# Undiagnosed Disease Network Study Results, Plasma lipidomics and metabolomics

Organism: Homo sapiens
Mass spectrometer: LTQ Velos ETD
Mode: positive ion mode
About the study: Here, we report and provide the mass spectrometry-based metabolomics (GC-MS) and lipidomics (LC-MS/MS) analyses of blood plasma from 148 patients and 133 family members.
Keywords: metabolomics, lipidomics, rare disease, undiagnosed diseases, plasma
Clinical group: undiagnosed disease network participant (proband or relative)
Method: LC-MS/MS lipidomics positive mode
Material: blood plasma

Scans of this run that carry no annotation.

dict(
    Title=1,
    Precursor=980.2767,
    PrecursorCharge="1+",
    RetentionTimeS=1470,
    peakList=[(147.066, 20), (149.045, 68), (167.055, 9), (207.032, 17), (209.011, 4), (221.084, 91), (225.043, 58), (239.095, 29), (266.999, 16), (281.051, 100), (283.031, 3), (285.009, 32), (295.103, 6), (299.062, 79), (324.986, 6), (326.966, 12), (341.017, 87), (344.977, 16), (355.070, 85), (359.028, 67), (400.984, 18), (415.037, 49), (418.994, 5), (429.089, 25), (460.950, 3), (475.004, 9), (489.054, 2), (503.106, 2)]
)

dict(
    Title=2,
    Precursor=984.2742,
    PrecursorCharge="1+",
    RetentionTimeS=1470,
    peakList=[(147.065, 21), (149.045, 100), (151.041, 20), (221.084, 88), (222.085, 22), (223.081, 37), (225.043, 56), (227.038, 19), (239.095, 27), (281.051, 83), (282.051, 36), (283.047, 47), (285.010, 25), (299.061, 51), (300.062, 29), (301.060, 33), (341.017, 53), (342.019, 27), (343.015, 60), (344.016, 22), (355.069, 42), (356.070, 35), (357.067, 51), (359.030, 33), (360.028, 24), (361.027, 40), (415.037, 19), (417.032, 26)]
)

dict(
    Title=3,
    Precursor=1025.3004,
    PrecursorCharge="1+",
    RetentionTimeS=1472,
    peakList=[(393.703, 27), (422.445, 20), (631.779, 11), (681.441, 83), (744.716, 32), (804.640, 28), (913.631, 24), (924.056, 14), (940.476, 41), (989.055, 48), (995.655, 34), (1006.901, 100), (1008.018, 95)]
)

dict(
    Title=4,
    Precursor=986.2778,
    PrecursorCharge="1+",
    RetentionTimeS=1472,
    peakList=[(281.043, 54), (282.053, 50), (283.057, 76), (284.057, 39), (285.050, 43), (301.152, 16), (341.040, 18), (343.062, 39), (344.074, 18), (345.037, 24), (355.139, 22), (356.073, 26), (357.064, 57), (358.065, 34), (359.119, 35), (429.143, 28), (430.089, 39), (431.084, 100), (432.049, 76), (433.147, 69), (434.067, 36), (504.228, 21), (505.072, 58), (506.099, 71), (507.169, 68), (508.112, 26), (509.102, 20), (969.242, 18)]
)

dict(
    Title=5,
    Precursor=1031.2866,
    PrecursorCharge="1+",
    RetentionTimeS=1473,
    peakList=[(573.152, 35), (600.638, 88), (602.560, 24), (639.987, 18), (670.493, 18), (704.575, 21), (712.722, 33), (745.391, 17), (749.953, 27), (800.306, 19), (838.412, 47), (842.423, 52), (849.852, 36), (887.647, 20), (893.059, 18), (898.551, 20), (905.641, 34), (918.668, 42), (938.669, 26), (972.498, 38), (983.985, 17), (988.710, 41), (995.853, 41), (996.556, 30), (997.909, 44), (1000.067, 46), (1014.245, 100), (1015.162, 40)]
)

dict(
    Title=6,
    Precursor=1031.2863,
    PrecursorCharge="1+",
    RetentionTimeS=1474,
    peakList=[(265.256, 21), (453.049, 18), (460.325, 26), (484.482, 20), (518.531, 18), (574.391, 15), (652.415, 15), (711.610, 21), (735.580, 18), (755.516, 28), (837.608, 16), (839.415, 70), (891.736, 17), (894.488, 23), (936.655, 15), (957.679, 23), (968.709, 13), (970.427, 33), (971.691, 47), (972.617, 39), (987.553, 50), (988.686, 24), (989.720, 15), (995.655, 28), (1001.350, 28), (1003.644, 17), (1012.796, 100), (1013.787, 96)]
)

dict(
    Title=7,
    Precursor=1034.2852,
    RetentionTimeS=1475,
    peakList=[(497.273, 9), (523.349, 11), (600.404, 7), (604.626, 6), (724.523, 11), (730.480, 8), (747.620, 10), (748.474, 8), (801.387, 6), (821.662, 12), (824.658, 8), (840.608, 6), (849.650, 11), (903.878, 8), (940.668, 8), (974.108, 6), (974.798, 17), (976.666, 10), (978.477, 8), (984.788, 29), (986.245, 10), (991.791, 7), (992.776, 9), (998.329, 9), (1000.674, 100), (1016.844, 31), (1017.592, 18), (1019.813, 9)]
)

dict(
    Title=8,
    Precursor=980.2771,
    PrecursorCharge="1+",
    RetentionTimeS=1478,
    peakList=[(147.065, 19), (149.045, 79), (167.056, 9), (207.032, 17), (221.084, 96), (225.042, 57), (239.095, 30), (267.001, 12), (281.051, 100), (285.009, 29), (288.973, 5), (295.102, 8), (299.062, 69), (326.965, 13), (341.018, 91), (344.974, 18), (355.070, 87), (359.029, 84), (400.986, 11), (415.038, 48), (416.498, 5), (418.990, 6), (429.090, 21), (461.720, 5), (475.000, 12), (478.556, 5), (523.523, 6), (616.831, 5)]
)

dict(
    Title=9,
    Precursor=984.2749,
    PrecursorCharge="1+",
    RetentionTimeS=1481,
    peakList=[(268.944, 14), (281.101, 48), (282.095, 45), (283.054, 43), (284.148, 18), (299.091, 13), (301.217, 19), (341.043, 38), (342.102, 27), (343.007, 33), (344.008, 21), (355.017, 28), (356.055, 31), (357.084, 40), (359.031, 13), (415.997, 15), (417.031, 19), (429.215, 46), (430.100, 64), (431.094, 100), (432.085, 34), (433.117, 29), (503.174, 20), (504.027, 28), (505.024, 52), (506.105, 46), (507.136, 32), (965.990, 19)]
)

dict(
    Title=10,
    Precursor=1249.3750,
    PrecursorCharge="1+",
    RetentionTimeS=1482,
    peakList=[(151.135, 3), (163.060, 5), (193.140, 4), (217.071, 4), (221.084, 5), (223.063, 8), (237.079, 100), (238.080, 15), (239.075, 14), (245.061, 4), (353.360, 4), (638.187, 5), (748.518, 4), (796.449, 4), (835.962, 4), (861.559, 4), (1096.804, 5), (1155.954, 4), (1239.929, 4)]
)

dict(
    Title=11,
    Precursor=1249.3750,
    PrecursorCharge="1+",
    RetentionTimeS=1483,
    peakList=[(163.061, 4), (182.129, 3), (207.069, 4), (211.064, 3), (223.063, 12), (225.043, 4), (232.137, 2), (237.079, 100), (238.080, 19), (299.066, 3), (311.098, 5), (387.080, 3), (439.443, 3), (457.670, 3), (506.081, 2), (538.926, 3), (632.076, 2), (863.910, 3), (1139.845, 3), (1206.407, 3)]
)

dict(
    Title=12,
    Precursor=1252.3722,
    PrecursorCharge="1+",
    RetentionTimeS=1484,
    peakList=[(98.040, 6), (137.843, 5), (223.064, 9), (231.740, 7), (237.079, 100), (238.080, 36), (239.077, 23), (278.719, 8), (283.883, 8), (371.206, 6), (403.256, 8), (437.220, 6), (469.070, 6), (548.713, 6), (626.443, 6), (643.447, 7), (829.541, 8), (835.279, 6), (848.687, 7), (1074.994, 7), (1200.024, 6), (1201.848, 6)]
)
